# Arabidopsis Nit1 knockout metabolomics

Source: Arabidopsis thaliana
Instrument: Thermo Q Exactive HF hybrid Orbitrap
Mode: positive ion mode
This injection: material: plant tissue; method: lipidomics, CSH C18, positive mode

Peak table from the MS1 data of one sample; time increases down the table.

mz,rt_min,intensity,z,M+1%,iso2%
152.6324,6.32,1.0e6,-,-,-
263.2372,6.32,6.7e5,-,-,-
152.6364,6.32,6.3e5,-,-,-
638.5736,6.34,3.7e6,1,44,10
753.6192,6.34,2.0e6,1,49,24
631.4710,6.34,2.0e6,1,36,-
131.1626,6.34,1.7e6,-,-,-
790.6205,6.34,1.7e6,-,-,-
271.2425,6.34,1.5e6,1,18,-
782.6462,6.34,8.7e5,1,55,-
867.5432,6.34,8.1e5,1,67,13
683.4843,6.34,6.0e5,1,44,-
931.5961,6.34,1.2e6,1,64,-
214.1021,6.36,1.3e6,-,-,-
636.5568,6.38,4.8e6,1,50,-
641.5125,6.38,3.5e6,1,43,8
413.2669,6.38,9.1e5,1,27,-
191.0707,6.38,5.0e5,-,-,-
856.6890,6.39,1.2e6,-,-,-
214.0804,6.40,1.6e6,-,-,-
214.0743,6.40,6.1e5,-,-,-
852.6551,6.42,2.6e6,1,55,18
830.6730,6.42,2.2e6,1,47,17
794.5688,6.42,1.7e6,1,45,16
878.6705,6.42,1.6e6,1,53,17
407.3679,6.42,1.4e6,1,33,-
887.5688,6.42,8.0e5,1,68,27
857.6922,6.42,7.0e5,-,-,-
866.6656,6.42,6.8e5,1,55,-
578.5306,6.42,5.2e5,1,48,-
442.4050,6.43,5.0e6,1,34,6
753.6184,6.43,1.9e6,1,48,14
840.6499,6.43,1.5e6,1,53,14
892.6083,6.43,1.4e6,1,50,20
891.5653,6.44,1.6e6,1,21,-
339.3053,6.44,1.2e6,1,32,-
896.6219,6.44,9.6e5,1,49,19
325.2896,6.44,6.6e5,1,14,-
467.4256,6.44,6.0e5,1,29,-
714.6571,6.44,6.0e5,-,-,-
